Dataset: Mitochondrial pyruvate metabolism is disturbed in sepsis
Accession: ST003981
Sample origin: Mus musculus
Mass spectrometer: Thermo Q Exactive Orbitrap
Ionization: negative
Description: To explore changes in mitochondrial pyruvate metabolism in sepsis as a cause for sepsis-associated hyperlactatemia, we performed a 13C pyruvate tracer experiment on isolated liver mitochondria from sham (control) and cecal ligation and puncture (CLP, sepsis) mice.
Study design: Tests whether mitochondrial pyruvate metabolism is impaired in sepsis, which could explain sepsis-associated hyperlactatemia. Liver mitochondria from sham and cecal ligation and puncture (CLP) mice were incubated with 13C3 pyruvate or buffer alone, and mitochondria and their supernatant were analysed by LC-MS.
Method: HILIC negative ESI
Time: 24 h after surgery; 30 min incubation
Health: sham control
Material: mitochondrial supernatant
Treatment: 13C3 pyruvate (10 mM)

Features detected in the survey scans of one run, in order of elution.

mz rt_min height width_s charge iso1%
155.079 6.67 4.1e5 7 - -
308.206 6.67 3.3e5 177 - -
113.024 6.68 1.7e6 8 - -
302.962 6.83 1.0e6 130 - -
308.170 6.83 3.6e5 169 - -
353.941 6.84 8.2e5 163 - -
316.120 6.89 8.0e5 200 - -
113.024 6.90 1.9e6 10 - -
87.045 6.91 3.4e6 109 - -
140.108 6.91 3.0e6 218 - -
174.954 6.91 1.1e6 129 - -
140.986 6.91 7.0e5 180 - -
211.919 6.91 5.7e5 158 - -
183.898 6.91 5.6e5 125 - -
113.024 6.95 1.8e6 5 - -
190.108 7.01 3.1e5 218 - -
280.175 7.09 6.0e5 187 - -
368.152 7.11 5.9e5 139 - -
303.960 7.12 1.7e6 140 - -
271.939 7.15 5.7e6 94 - -
184.896 7.22 1.1e6 161 - -
115.921 7.25 4.7e6 69 - -
187.010 7.25 3.7e5 175 - -
234.969 7.25 3.2e5 52 - -
155.002 7.29 9.0e6 37 - -
98.061 7.29 5.2e5 200 - -
384.964 7.33 3.6e5 125 - -
132.067 7.34 5.7e5 211 - -
262.165 7.51 1.1e6 197 - -
354.175 7.51 3.7e5 180 - -
208.950 7.61 5.6e6 89 - -
385.962 7.61 4.1e5 125 - -
306.191 7.62 4.2e5 209 - -
209.947 7.63 3.2e5 152 - -
117.929 7.66 3.0e6 87 - -
217.002 7.67 7.3e6 97 - -
209.004 7.67 3.8e5 124 - -
115.921 7.70 6.5e6 26 - -
101.024 7.70 3.7e6 101 - -
176.093 7.70 3.2e5 327 - -
141.015 7.72 7.1e5 3 - -
234.981 7.72 3.8e5 94 - -
115.921 7.74 6.4e6 2 - -
234.969 7.78 3.5e5 18 - -
234.970 7.85 3.2e5 18 - -
212.075 7.91 8.3e6 153 - -
158.119 7.91 6.7e6 66 - -
322.185 7.91 1.8e6 210 - -
175.962 7.91 8.0e5 149 - -
234.969 7.91 3.8e5 12 - -
338.199 7.92 5.4e5 112 - -
234.981 7.94 3.1e5 27 - -
318.227 8.05 1.2e6 96 - -
234.969 8.11 3.6e5 14 - -
338.141 8.13 4.7e5 63 - -
345.274 8.19 3.5e5 67 - -
115.921 8.21 9.9e6 28 - -
159.122 8.21 6.0e5 89 - -
234.969 8.22 3.3e5 20 - -
130.087 8.27 6.0e5 106 - -
134.047 8.28 4.9e5 8 - -
300.126 8.29 3.9e6 128 - -
326.109 8.30 6.9e5 7 - -
301.129 8.33 4.0e5 120 - -
172.958 8.35 1.8e6 90 - -
237.870 8.35 5.5e5 57 - -
346.294 8.35 3.6e5 63 - -
178.973 8.39 9.2e5 72 - -
305.022 8.39 8.9e5 75 - -
202.145 8.39 4.2e5 21 - -
234.969 8.40 3.5e5 18 - -
240.870 8.41 8.3e5 60 - -
172.134 8.42 8.6e5 37 - -
381.007 8.42 3.2e5 76 - -
240.121 8.45 6.7e5 80 - -
283.027 8.46 8.3e5 82 - -
242.872 8.46 3.4e5 40 - -
238.869 8.47 5.6e5 54 - -
334.079 8.47 4.5e5 78 - -
280.167 8.47 3.2e5 76 - -
320.970 8.48 3.7e5 124 - -
301.126 8.48 3.4e5 103 - -
236.870 8.50 3.2e5 48 - -
234.872 8.51 4.8e5 56 - -
139.038 8.54 5.7e5 45 - -
435.945 8.54 4.7e5 152 - -
399.978 8.55 1.6e6 104 - -
401.129 8.55 1.0e6 99 - -
240.968 8.55 7.9e5 164 - -
295.910 8.57 3.3e5 104 - -
223.019 8.58 3.0e6 83 - -
169.012 8.58 1.9e6 43 - -
299.005 8.58 1.5e6 89 - -
156.001 8.58 7.5e5 113 - -
239.871 8.58 3.4e5 53 - -
154.947 8.58 3.3e5 72 - -
156.005 8.58 3.2e5 99 - -
127.996 8.58 3.2e5 54 - -
117.929 8.59 4.7e6 65 - -
201.025 8.59 3.9e6 100 - -
267.045 8.59 4.2e5 49 - -
194.905 8.59 3.5e5 29 - -
238.974 8.59 3.2e5 135 - -
106.918 8.59 3.2e5 58 - -
134.895 8.60 4.0e5 25 - -
234.969 8.61 3.7e5 13 - -
203.023 8.62 5.7e5 92 - -
236.991 8.63 5.4e5 105 - -
234.981 8.63 3.8e5 45 - -
201.038 8.63 3.3e5 27 - -
276.985 8.63 3.1e5 58 - -
218.006 8.64 6.8e5 108 - -
291.987 8.64 5.1e5 83 - -
188.017 8.64 3.9e5 32 - -
362.001 8.64 3.1e5 36 - -
335.077 8.65 8.1e5 92 - -
261.028 8.66 4.7e5 38 - -
319.952 8.66 4.6e5 37 - -
481.982 8.66 4.1e5 79 - -
400.976 8.67 5.3e5 110 - -
238.947 8.68 6.1e5 53 - -
272.937 8.68 3.8e5 35 - -
238.968 8.69 3.1e6 171 - -
113.024 8.69 2.1e6 115 - -
190.949 8.69 1.2e6 21 - -
157.012 8.69 1.1e6 25 - -
237.950 8.69 1.0e6 45 - -
222.953 8.69 5.0e5 88 - -
191.984 8.69 5.0e5 118 - -
192.945 8.69 4.3e5 20 - -
217.002 8.70 1.0e7 67 - -
185.043 8.70 4.2e6 49 1 7
94.981 8.70 3.1e6 82 - -
99.009 8.70 1.5e6 173 - -
191.947 8.70 1.2e6 21 - -
270.942 8.70 1.1e6 130 - -
221.955 8.70 8.6e5 109 - -
161.914 8.70 7.7e5 31 - -
183.027 8.70 6.0e5 52 - -
213.038 8.70 5.3e5 28 - -
108.996 8.70 4.5e5 48 - -
223.950 8.70 4.2e5 104 - -
146.966 8.70 3.5e5 23 - -
102.056 8.70 3.1e5 183 - -
317.975 8.71 1.0e7 122 - -
316.977 8.71 7.0e6 129 - -
208.950 8.71 6.9e6 66 1 5
271.939 8.71 6.3e6 65 - -
156.991 8.71 1.0e6 85 - -
263.968 8.71 6.6e5 30 - -
233.994 8.71 6.2e5 36 - -
212.910 8.71 5.5e5 97 - -
301.980 8.71 5.0e5 38 - -
199.028 8.71 4.7e5 46 - -
361.003 8.71 4.0e5 31 - -
176.960 8.71 3.7e5 124 - -
320.949 8.72 5.1e5 29 - -
264.965 8.72 3.4e5 34 - -
493.938 8.73 3.2e5 63 - -
398.981 8.73 1.4e6 113 - -
143.991 8.73 1.1e6 47 - -
317.980 8.73 6.3e5 99 - -
234.970 8.73 3.9e5 12 - -
344.972 8.73 3.7e5 35 - -
239.945 8.73 3.7e5 38 - -
141.015 8.73 3.7e5 8 - -
171.986 8.73 3.6e5 24 - -
249.977 8.73 3.2e5 164 - -
235.968 8.73 3.1e5 44 - -
288.898 8.73 3.1e5 45 - -
318.972 8.74 2.6e6 127 - -
218.980 8.74 1.7e6 49 - -
219.978 8.74 1.6e6 47 - -
153.056 8.74 1.4e6 79 - -
237.974 8.74 1.3e6 171 - -
290.952 8.74 1.1e6 128 - -
213.908 8.74 1.0e6 128 - -
262.970 8.74 8.9e5 39 - -
318.978 8.74 8.6e5 90 - -
207.952 8.74 8.2e5 156 - -
220.976 8.74 6.8e5 39 - -
411.934 8.74 6.4e5 158 - -
232.996 8.74 5.9e5 36 - -
199.058 8.74 5.2e5 39 - -
156.998 8.74 4.9e5 103 - -
393.961 8.74 4.8e5 161 - -
192.955 8.74 4.5e5 38 - -
345.970 8.74 3.8e5 32 - -
205.963 8.74 3.6e5 73 - -
218.958 8.74 3.3e5 97 - -
89.926 8.75 7.5e5 154 - -
300.982 8.75 4.2e5 31 - -
90.924 8.75 3.5e5 25 - -
279.001 8.76 5.3e5 50 - -
412.932 8.76 4.9e5 27 - -
147.030 8.76 3.4e5 88 - -
202.949 8.76 3.1e5 38 - -
177.958 8.77 3.2e5 118 - -
368.152 8.78 1.3e6 9 - -
410.936 8.79 3.5e5 158 - -
127.001 8.81 4.8e6 79 - -
318.227 8.81 4.4e6 75 1 18
304.211 8.82 1.1e6 6 1 17
294.183 8.83 1.4e6 7 - -
184.905 8.83 7.5e5 18 - -
153.924 8.83 4.3e5 7 - -
214.924 8.84 7.5e5 8 - -
296.180 8.84 4.3e5 7 - -
324.166 8.84 3.5e5 6 - -
189.882 8.85 2.8e6 6 - -
270.139 8.85 1.7e6 6 1 14
127.874 8.85 1.7e6 5 - -
197.808 8.85 1.5e6 3 - -
298.141 8.85 1.2e6 9 1 15
186.887 8.85 1.1e6 5 - -
195.810 8.85 1.1e6 3 - -
129.871 8.85 1.0e6 5 - -
70.946 8.85 9.8e5 5 - -
272.154 8.85 7.3e5 5 - -
164.839 8.85 6.8e5 4 - -
162.842 8.85 6.7e5 5 - -
322.169 8.85 6.6e5 6 - -
199.805 8.85 6.6e5 3 - -
310.105 8.85 6.6e5 9 - -
129.869 8.85 5.7e5 5 - -
292.933 8.85 5.0e5 8 - -
274.151 8.85 4.9e5 5 - -
257.818 8.85 4.5e5 4 - -
255.821 8.85 4.3e5 4 - -
131.866 8.85 3.6e5 5 - -
323.227 8.85 3.2e5 10 - -
196.111 8.85 3.2e5 5 - -
210.931 8.86 5.1e6 7 1 5
187.884 8.86 4.5e6 6 - -
293.931 8.86 1.8e6 32 - -
92.928 8.86 8.2e5 6 - -
188.884 8.86 5.4e5 5 - -
153.869 8.86 3.6e5 4 - -
232.087 8.87 1.3e6 5 - -
128.871 8.87 1.2e6 6 - -
72.943 8.87 9.0e5 5 - -
234.084 8.87 7.8e5 6 - -
295.928 8.87 6.1e5 24 - -
191.879 8.87 4.1e5 6 - -
294.110 8.87 3.8e5 9 - -
112.004 8.87 3.7e5 76 - -
211.929 8.88 8.8e6 17 1 4
116.972 8.88 2.6e6 8 - -
165.837 8.88 2.6e6 5 - -
163.840 8.88 2.5e6 6 - -
194.095 8.88 1.6e6 12 1 10
134.895 8.88 1.3e6 5 - -
130.957 8.88 1.3e6 7 - -
147.020 8.88 1.1e6 459 - -
118.969 8.88 1.0e6 7 - -
162.020 8.88 9.9e5 186 - -
130.868 8.88 7.4e5 6 - -
167.834 8.88 7.3e5 6 - -
94.925 8.88 6.1e5 6 - -
124.894 8.88 4.8e5 8 - -
119.025 8.88 4.6e5 170 - -
163.004 8.88 4.5e5 6 - -
330.131 8.88 4.0e5 8 - -
192.958 8.88 4.0e5 7 - -
195.934 8.88 3.9e5 27 - -
136.892 8.88 3.7e5 4 - -
197.022 8.88 3.1e5 13 - -
210.090 8.89 1.1e6 10 - -
321.230 8.89 1.0e6 9 1 20
160.999 8.89 7.0e5 8 - -
125.892 8.89 5.7e5 13 - -
292.094 8.89 5.6e5 9 - -
132.954 8.89 4.1e5 8 - -
224.069 8.89 3.2e5 8 - -
119.947 8.89 3.1e5 7 - -
215.032 8.90 4.3e5 9 - -
147.030 8.90 3.1e5 3 - -
72.993 8.92 1.4e6 82 - -
118.030 8.93 8.0e5 299 - -
181.918 8.93 4.8e5 14 - -
123.009 8.93 4.1e5 75 - -
140.917 8.93 3.4e5 25 - -
335.077 8.94 3.7e5 31 - -
171.020 8.94 3.6e5 155 - -
205.963 8.98 2.5e6 13 - -
338.141 8.98 7.3e5 67 - -
122.907 8.98 4.6e5 31 - -
287.965 8.98 4.5e5 14 - -
188.129 8.98 4.4e5 136 - -
233.994 8.98 4.3e5 49 - -
90.924 8.98 4.1e5 15 - -
204.965 8.99 2.7e6 13 - -
206.960 8.99 1.0e6 13 - -
185.012 8.99 8.9e5 13 - -
213.908 8.99 4.5e5 31 - -
169.050 8.99 4.1e5 93 - -
264.985 8.99 3.2e5 13 - -
201.038 9.00 1.7e6 12 - -
215.053 9.00 1.3e6 16 - -
157.012 9.00 1.1e6 65 - -
174.002 9.00 9.3e5 13 - -
92.034 9.00 7.0e5 16 - -
187.022 9.00 5.0e5 16 - -
286.967 9.00 4.1e5 13 - -
171.027 9.01 6.5e6 16 1 6
139.080 9.01 2.7e6 13 - -
146.983 9.01 5.8e5 16 - -
347.985 9.01 3.3e5 13 - -
253.030 9.01 6.1e5 13 - -
247.013 9.01 5.3e5 14 - -
231.035 9.01 3.9e5 14 - -
138.074 9.01 3.8e5 11 - -
199.022 9.06 1.6e6 18 - -
199.028 9.06 4.9e5 66 - -
238.947 9.06 3.9e5 54 - -
128.035 9.07 2.5e6 72 - -
146.046 9.07 1.8e6 72 - -
132.030 9.07 3.7e5 102 - -
173.104 9.07 3.4e5 71 - -
229.069 9.08 3.6e5 31 - -
78.959 9.12 9.5e5 73 - -
147.030 9.17 4.2e5 17 - -
267.045 9.18 5.0e5 64 - -
96.970 9.19 5.4e6 76 - -
264.108 9.19 4.5e5 13 - -
256.118 9.23 5.4e5 69 - -
143.021 9.26 4.1e5 66 - -
181.072 9.27 3.1e5 68 - -
232.118 9.27 3.6e5 71 - -
94.981 9.28 3.9e6 68 - -
345.274 9.28 7.2e5 64 - -
164.072 9.28 4.4e5 71 - -
130.944 9.35 7.8e6 31 - -
223.019 9.38 2.8e6 65 - -
92.975 9.38 3.9e5 81 - -
146.966 9.39 3.4e5 6 - -
115.040 9.41 3.5e6 147 - -
113.024 9.41 2.3e6 94 - -
111.009 9.41 1.0e6 586 - -
263.968 9.43 4.8e5 64 - -
302.232 9.44 1.9e6 71 - -
173.045 9.46 3.9e5 75 - -
136.991 9.46 3.2e5 68 - -
199.058 9.47 7.1e5 54 - -
346.294 9.47 6.6e5 57 - -
158.893 9.47 5.8e5 71 - -
117.056 9.48 6.2e6 70 1 6
300.126 9.48 2.8e6 67 1 13
114.934 9.48 2.2e6 74 - -
174.113 9.48 1.9e6 76 - -
159.103 9.48 1.6e6 79 - -
145.062 9.48 1.3e6 73 - -
118.927 9.48 1.3e6 73 - -
401.129 9.48 1.0e6 68 - -
274.129 9.48 9.3e5 62 - -
169.062 9.48 9.0e5 191 - -
240.870 9.48 9.0e5 66 - -
178.973 9.48 8.8e5 62 - -
183.027 9.48 8.7e5 57 - -
305.022 9.48 8.3e5 61 - -
137.024 9.48 6.5e5 206 - -
164.895 9.48 6.3e5 68 - -
202.903 9.48 6.2e5 62 - -
161.894 9.48 6.2e5 72 - -
154.996 9.48 5.8e5 68 - -
200.092 9.48 5.4e5 69 - -
147.030 9.48 5.4e5 55 - -
198.077 9.48 4.6e5 69 - -
201.957 9.48 4.6e5 76 - -
242.872 9.48 3.7e5 64 - -
220.898 9.48 3.6e5 69 - -
180.066 9.48 3.5e5 71 - -
203.904 9.48 3.2e5 71 - -
239.871 9.49 3.7e5 68 - -
303.235 9.51 3.5e5 70 - -
238.869 9.52 6.5e5 66 - -
100.004 9.52 5.9e5 146 - -
200.903 9.52 3.2e5 71 - -
110.025 9.53 5.2e5 75 - -
139.038 9.54 1.1e6 56 - -
86.061 9.54 6.6e5 69 - -
152.072 9.56 4.2e5 69 - -
167.032 9.56 3.6e5 45 - -
118.933 9.56 3.5e5 72 - -
127.015 9.63 3.6e5 78 - -
75.009 9.64 8.2e6 170 - -
119.035 9.64 5.5e6 139 - -
105.019 9.64 7.2e5 167 - -
237.870 9.66 6.5e5 67 - -
185.006 9.66 5.3e5 64 - -
159.894 9.68 1.0e6 71 - -
324.176 9.69 4.1e5 41 - -
236.870 9.70 4.0e5 62 - -
169.050 9.73 4.6e5 84 - -
108.996 9.75 8.7e5 64 - -
269.087 9.75 3.3e5 68 - -
171.986 9.76 1.6e6 39 - -
156.895 9.76 9.1e5 73 - -
216.853 9.76 3.1e5 69 - -
143.991 9.77 1.9e6 56 - -
